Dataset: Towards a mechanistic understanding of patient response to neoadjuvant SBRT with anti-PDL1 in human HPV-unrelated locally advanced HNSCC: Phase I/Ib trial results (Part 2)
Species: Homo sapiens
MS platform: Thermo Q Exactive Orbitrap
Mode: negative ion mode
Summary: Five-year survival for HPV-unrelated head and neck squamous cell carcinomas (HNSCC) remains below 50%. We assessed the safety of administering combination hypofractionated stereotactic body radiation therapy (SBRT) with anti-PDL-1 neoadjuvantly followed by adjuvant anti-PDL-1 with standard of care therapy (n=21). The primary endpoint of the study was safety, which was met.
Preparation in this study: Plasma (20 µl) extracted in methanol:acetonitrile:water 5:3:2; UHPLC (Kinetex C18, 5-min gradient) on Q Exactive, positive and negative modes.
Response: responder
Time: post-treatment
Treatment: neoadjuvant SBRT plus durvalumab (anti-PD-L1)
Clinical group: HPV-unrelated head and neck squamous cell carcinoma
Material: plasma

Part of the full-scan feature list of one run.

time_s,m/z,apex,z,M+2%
135,117.027,8.3e4,-,-
135,250.084,6.8e4,-,-
135,115.029,6.6e4,-,-
135,170.022,6.5e4,-,-
135,125.017,6.5e4,-,-
135,156.038,5.5e4,-,-
135,194.034,4.9e4,-,-
135,197.034,4.6e4,-,-
135,199.049,4.6e4,-,-
135,145.998,4.5e4,-,-
135,134.022,4.2e4,-,-
135,117.044,4.1e4,-,-
135,134.046,4.0e4,-,-
135,189.028,3.8e4,-,-
135,149.022,3.8e4,-,-
135,195.054,3.5e4,-,-
135,220.062,3.4e4,-,-
135,188.033,3.1e4,-,-
135,263.080,3.1e4,-,-
135,199.044,2.9e4,-,-
135,120.032,2.8e4,-,-
135,226.061,2.7e4,-,-
135,150.049,2.4e4,-,-
136,120.043,7.9e4,-,-
136,77.013,7.6e4,-,-
136,157.038,5.0e4,-,-
136,254.079,4.9e4,-,-
136,208.050,3.7e4,-,-
136,143.047,3.5e4,-,-
136,185.070,3.1e4,-,-
136,173.070,3.1e4,-,-
136,149.082,2.8e4,-,-
136,365.218,1.6e5,-,-
136,150.066,1.1e5,-,-
136,202.073,1.1e5,-,-
136,467.286,1.1e5,-,-
136,305.197,9.0e4,-,-
136,214.073,8.9e4,-,-
136,224.068,7.5e4,-,-
136,248.069,6.8e4,-,-
136,180.040,5.5e4,-,-
136,119.043,4.8e4,-,-
136,173.065,4.1e4,-,-
136,253.809,4.0e4,-,-
136,240.100,3.9e4,-,-
136,228.088,3.9e4,-,-
136,266.116,3.5e4,-,-
136,261.064,3.2e4,-,-
136,391.316,3.1e4,-,-
136,249.089,3.1e4,-,-
136,198.065,3.0e4,-,-
136,187.081,2.6e4,-,-
136,236.032,2.5e4,-,-
136,136.038,2.4e4,-,-
136,121.998,1.7e5,-,-
136,132.006,1.3e5,-,-
136,98.035,1.3e5,-,-
136,104.011,1.1e5,-,-
136,96.019,9.8e4,-,-
136,134.071,9.0e4,-,-
136,100.014,7.9e4,-,-
136,80.024,7.5e4,-,-
136,99.990,7.4e4,-,-
136,105.008,7.2e4,-,-
136,140.009,7.0e4,-,-
136,158.059,6.8e4,-,-
136,84.008,6.7e4,-,-
136,105.019,6.6e4,-,-
136,173.057,5.9e4,-,-
136,106.027,5.8e4,-,-
136,109.014,4.5e4,-,-
136,146.009,4.4e4,-,-
136,122.022,4.2e4,-,-
136,72.992,4.1e4,-,-
136,96.031,4.1e4,-,-
136,121.059,4.0e4,-,-
136,166.025,3.8e4,-,-
136,100.003,3.6e4,-,-
136,178.036,3.5e4,-,-
136,198.029,3.3e4,-,-
136,175.037,3.3e4,-,-
136,139.014,3.0e4,-,-
136,114.018,2.8e4,-,-
136,184.045,2.1e4,-,-
137,98.023,1.9e5,-,-
137,79.029,1.4e5,-,-
137,79.016,1.3e5,-,-
137,106.016,1.0e5,-,-
137,125.034,8.3e4,-,-
137,156.043,6.2e4,-,-
137,159.054,5.2e4,-,-
137,249.053,4.3e4,-,-
137,126.008,3.6e4,-,-
137,211.049,3.2e4,-,-
137,150.041,3.1e4,-,-
137,206.031,3.0e4,-,-
137,88.005,2.6e4,-,-
137,165.041,2.1e5,-,-
137,185.154,7.1e4,-,-
138,122.054,1.8e4,-,-
